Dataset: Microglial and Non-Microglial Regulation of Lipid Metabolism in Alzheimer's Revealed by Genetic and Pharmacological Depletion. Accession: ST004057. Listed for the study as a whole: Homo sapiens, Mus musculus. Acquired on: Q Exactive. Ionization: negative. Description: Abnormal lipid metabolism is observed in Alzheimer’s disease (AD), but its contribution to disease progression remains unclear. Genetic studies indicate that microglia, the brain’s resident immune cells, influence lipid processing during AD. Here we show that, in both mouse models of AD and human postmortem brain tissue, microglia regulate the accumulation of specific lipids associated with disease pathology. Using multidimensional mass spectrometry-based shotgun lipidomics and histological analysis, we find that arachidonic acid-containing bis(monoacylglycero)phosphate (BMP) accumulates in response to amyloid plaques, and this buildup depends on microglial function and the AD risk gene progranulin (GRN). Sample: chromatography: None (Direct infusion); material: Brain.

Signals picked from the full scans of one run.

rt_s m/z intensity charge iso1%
48 603.510 2.2e5 - -
48 787.526 1.7e5 - -
48 954.923 1.5e5 - -
48 724.518 1.0e5 - -
48 821.625 1.0e5 - -
48 820.929 1.0e5 - -
48 642.942 1.0e5 - -
48 654.944 9.9e4 - -
48 818.543 9.8e4 - -
48 658.523 9.0e4 - -
48 554.951 8.9e4 - -
48 742.936 8.5e4 - -
48 682.474 8.4e4 - -
48 881.514 8.2e4 - -
48 825.928 8.2e4 - -
48 592.946 7.8e4 - -
48 720.936 7.8e4 - -
48 888.554 7.8e4 - -
48 958.917 7.6e4 - -
48 875.925 6.8e4 - -
48 775.931 6.8e4 - -
48 908.919 6.8e4 - -
48 892.925 6.6e4 - -
48 970.916 6.4e4 - -
48 576.951 6.3e4 - -
48 672.877 6.0e4 - -
48 546.311 6.0e4 - -
48 795.531 5.8e4 - -
48 861.593 5.5e4 - -
49 780.564 1.0e5 - -
49 852.838 8.7e4 - -
49 659.944 7.3e4 - -
49 925.921 6.4e4 - -
49 870.924 6.1e4 - -
49 530.970 5.4e4 - -
49 807.675 5.3e4 - -
52 942.922 5.4e4 - -
53 833.501 5.5e4 - -
56 759.936 5.5e4 - -
58 748.524 2.1e5 - -
59 509.953 7.7e4 - -
59 842.929 7.1e4 - -
59 958.916 6.3e4 - -
59 858.923 5.7e4 - -
59 754.937 1.1e5 - -
59 692.939 9.5e4 - -
59 559.950 8.6e4 - -
59 609.946 6.8e4 - -
60 588.500 8.4e4 - -
60 922.605 6.9e4 - -
60 886.919 5.7e4 - -
60 675.938 5.4e4 - -
62 658.523 6.4e4 - -
62 765.536 5.5e4 - -
66 768.512 9.4e4 1 30
66 780.512 8.3e4 1 57
66 675.938 7.1e4 - -
66 793.555 6.8e4 - -
66 588.953 6.5e4 - -
66 792.932 6.4e4 - -
66 720.936 6.3e4 - -
66 836.469 6.0e4 - -
66 592.946 9.1e4 - -
66 526.954 7.8e4 - -
66 524.296 6.4e4 - -
72 786.522 2.9e5 - -
77 786.522 2.6e5 - -
83 786.522 3.2e5 - -
83 500.275 6.7e4 - -
83 793.557 5.8e4 - -
83 850.488 5.7e4 - -
84 592.946 7.3e4 - -
84 832.516 6.1e4 - -
86 892.642 7.5e4 - -
87 500.959 3.5e5 1 12
87 776.555 1.5e5 - -
87 554.951 1.1e5 - -
87 642.942 8.2e4 - -
87 509.953 8.2e4 - -
87 886.919 6.0e4 - -
87 542.949 5.4e4 - -
87 620.942 5.3e4 - -
94 792.932 6.0e4 - -
96 661.531 8.8e4 - -
96 787.526 1.7e5 - -
96 679.503 1.5e5 - -
96 525.278 1.2e5 - -
96 781.531 1.1e5 - -
96 894.479 9.4e4 - -
96 528.306 9.0e4 - -
96 738.386 8.2e4 - -
96 780.563 8.1e4 - -
96 888.553 7.3e4 - -
96 753.499 7.2e4 1 41
96 892.642 7.2e4 - -
96 709.453 7.0e4 - -
96 858.654 6.0e4 - -
96 887.606 6.0e4 - -
96 825.927 5.7e4 - -
96 888.664 5.7e4 - -
96 908.636 5.3e4 - -
102 986.833 6.0e5 - -
102 500.959 3.0e5 - -
102 920.922 2.6e5 1 21
102 954.923 2.0e5 - -
102 787.526 1.7e5 - -
102 986.911 1.7e5 - -
102 886.840 1.6e5 - -
102 952.831 1.6e5 - -
102 654.944 1.6e5 - -
102 854.930 1.5e5 - -
102 820.929 1.5e5 - -
102 754.937 1.4e5 - -
102 832.639 1.3e5 - -
102 745.554 1.2e5 1 35
102 609.946 1.2e5 - -
102 692.939 1.2e5 - -
102 554.951 1.2e5 - -
102 920.842 1.2e5 - -
102 559.950 1.2e5 - -
102 720.936 1.1e5 - -
102 768.512 1.0e5 - -
102 627.376 1.0e5 - -
102 742.936 1.0e5 - -
102 886.603 9.5e4 - -
102 588.500 9.4e4 - -
102 717.523 9.3e4 - -
102 881.514 8.6e4 - -
102 825.928 8.5e4 - -
102 737.505 8.4e4 - -
102 756.587 8.3e4 1 52
102 886.919 8.1e4 - -
102 826.577 7.6e4 - -
102 602.516 7.6e4 - -
102 867.545 7.5e4 - -
102 858.924 7.3e4 - -
102 909.545 7.2e4 - -
102 870.924 6.8e4 - -
102 659.943 6.6e4 - -
102 793.555 6.5e4 - -
102 848.590 6.3e4 1 74
102 560.400 6.3e4 - -
102 804.934 6.3e4 - -
102 658.523 6.2e4 - -
102 688.945 6.2e4 - -
102 808.557 6.2e4 1 59
102 769.392 6.0e4 - -
102 968.939 6.0e4 - -
102 970.916 5.5e4 - -
104 592.945 1.0e5 - -
104 842.929 7.7e4 - -
104 846.498 7.6e4 - -
104 588.953 7.0e4 - -
104 576.951 6.6e4 - -
104 918.592 6.3e4 - -
104 872.589 6.3e4 - -
107 975.917 6.3e4 - -
107 626.947 5.7e4 - -
108 925.920 8.1e4 - -
109 798.555 2.9e5 - -
109 838.624 8.6e4 - -
110 986.833 7.6e5 - -
110 786.522 4.7e5 1 42
110 500.959 3.7e5 1 15
110 920.921 3.1e5 1 20
110 886.840 2.0e5 - -
110 654.944 1.9e5 - -
110 854.930 1.9e5 - -
110 920.842 1.8e5 - -
110 754.937 1.7e5 - -
110 554.951 1.5e5 - -
110 720.936 1.3e5 - -
110 818.543 1.3e5 - -
110 756.587 1.2e5 - -
110 806.566 1.1e5 - -
110 525.278 1.1e5 - -
110 742.936 1.0e5 - -
110 800.476 1.0e5 - -
110 592.946 8.7e4 - -
110 759.488 8.6e4 1 65
110 739.507 8.6e4 - -
110 886.919 8.3e4 - -
110 738.386 8.2e4 - -
110 604.947 8.1e4 - -
110 822.537 8.1e4 - -
110 831.546 7.1e4 - -
110 840.562 6.8e4 - -
110 652.949 6.4e4 - -
110 815.552 6.1e4 - -
110 833.502 6.0e4 - -
110 780.407 5.4e4 - -
110 872.634 5.4e4 - -
111 848.590 6.5e4 - -
111 802.493 6.4e4 - -
116 798.555 2.9e5 - -
116 776.546 1.2e5 - -
116 726.942 7.4e4 - -
116 809.933 5.8e4 - -
116 732.551 5.7e4 - -
116 868.946 5.4e4 - -
